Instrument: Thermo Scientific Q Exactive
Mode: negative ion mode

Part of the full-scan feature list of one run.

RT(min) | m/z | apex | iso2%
14.35 | 837.958 | 8.0e5 | -
14.35 | 614.019 | 7.9e5 | -
14.35 | 98.974 | 7.4e5 | -
14.35 | 259.022 | 7.0e5 | -
14.35 | 812.847 | 7.0e5 | -
14.35 | 302.902 | 6.8e5 | -
14.35 | 640.938 | 6.3e5 | -
14.35 | 484.836 | 6.1e5 | -
14.35 | 540.459 | 6.1e5 | -
14.35 | 458.000 | 5.7e5 | -
14.35 | 633.954 | 5.5e5 | -
14.35 | 923.098 | 4.4e5 | -
14.35 | 599.894 | 4.4e5 | -
14.35 | 592.451 | 4.0e5 | -
14.35 | 804.944 | 3.8e5 | -
14.35 | 521.969 | 3.8e5 | -
14.35 | 681.982 | 3.7e5 | -
14.35 | 725.991 | 3.6e5 | -
14.35 | 618.914 | 3.4e5 | -
14.35 | 623.968 | 3.3e5 | -
14.35 | 478.828 | 3.2e5 | -
14.35 | 422.919 | 3.1e5 | -
14.35 | 850.886 | 2.9e5 | -
14.35 | 341.025 | 2.7e5 | -
14.35 | 480.968 | 1.5e5 | -
14.35 | 872.867 | 1.5e5 | -
14.35 | 763.903 | 1.4e5 | -
14.37 | 562.026 | 7.8e5 | -
14.37 | 573.017 | 7.2e5 | -
14.37 | 160.962 | 6.0e5 | -
14.37 | 581.460 | 5.4e5 | -
14.37 | 547.944 | 4.7e5 | -
14.37 | 670.949 | 4.5e5 | -
14.37 | 733.933 | 3.9e5 | -
14.37 | 722.983 | 3.4e5 | -
14.37 | 754.945 | 3.2e5 | -
14.37 | 643.987 | 3.2e5 | -
14.37 | 261.112 | 2.9e5 | -
14.37 | 602.986 | 1.8e5 | -
14.39 | 703.963 | 7.3e5 | -
14.39 | 448.967 | 7.3e5 | -
14.39 | 532.015 | 6.9e5 | -
14.39 | 457.954 | 6.6e5 | -
14.39 | 655.020 | 6.6e5 | -
14.39 | 521.024 | 6.5e5 | -
14.39 | 633.494 | 5.8e5 | -
14.39 | 588.945 | 5.5e5 | -
14.39 | 663.463 | 5.2e5 | -
14.39 | 469.345 | 4.8e5 | -
14.39 | 674.455 | 4.7e5 | -
14.39 | 744.964 | 4.1e5 | -
14.39 | 763.943 | 4.1e5 | -
14.39 | 681.939 | 3.9e5 | -
14.39 | 364.736 | 3.5e5 | -
14.39 | 737.022 | 3.5e5 | -
14.39 | 684.487 | 3.1e5 | -
14.39 | 573.519 | 1.7e5 | -
14.39 | 614.061 | 1.7e5 | -
14.42 | 938.897 | 6.2e5 | -
14.42 | 633.453 | 5.1e5 | -
14.42 | 282.803 | 4.6e5 | -
14.42 | 499.458 | 4.6e5 | -
14.42 | 662.919 | 4.5e5 | -
14.42 | 540.959 | 4.0e5 | -
14.42 | 916.914 | 3.6e5 | -
14.42 | 526.924 | 3.1e5 | -
14.42 | 667.042 | 1.6e5 | -
14.42 | 657.107 | 1.5e5 | -
14.42 | 805.486 | 1.4e5 | -
14.42 | 387.784 | 1.4e5 | -
14.44 | 755.957 | 9.0e5 | -
14.44 | 727.477 | 7.4e5 | -
14.44 | 622.462 | 6.0e5 | -
14.44 | 797.460 | 4.9e5 | -
14.44 | 918.949 | 3.9e5 | -
14.44 | 861.961 | 3.7e5 | -
14.44 | 504.942 | 3.4e5 | -
14.44 | 838.460 | 3.0e5 | -
14.46 | 562.971 | 8.0e5 | -
14.46 | 919.959 | 4.3e5 | -
14.46 | 529.985 | 2.4e5 | -
14.46 | 704.466 | 1.3e5 | -
14.48 | 662.962 | 9.9e5 | -
14.48 | 570.986 | 6.8e5 | -
14.48 | 124.001 | 6.5e5 | -
14.48 | 211.001 | 5.3e5 | -
14.48 | 850.483 | 4.0e5 | -
14.48 | 180.037 | 2.7e5 | -
14.48 | 838.949 | 2.6e5 | -
14.48 | 307.997 | 1.5e5 | -
14.50 | 808.979 | 9.8e5 | -
14.50 | 96.939 | 4.8e5 | -
14.50 | 551.449 | 4.7e5 | -
14.50 | 551.491 | 4.6e5 | -
14.50 | 845.987 | 3.3e5 | -
14.50 | 178.897 | 3.1e5 | -
14.50 | 488.983 | 1.9e5 | -
14.50 | 927.988 | 1.7e5 | -
14.50 | 898.969 | 1.7e5 | -
14.53 | 757.000 | 3.8e5 | -
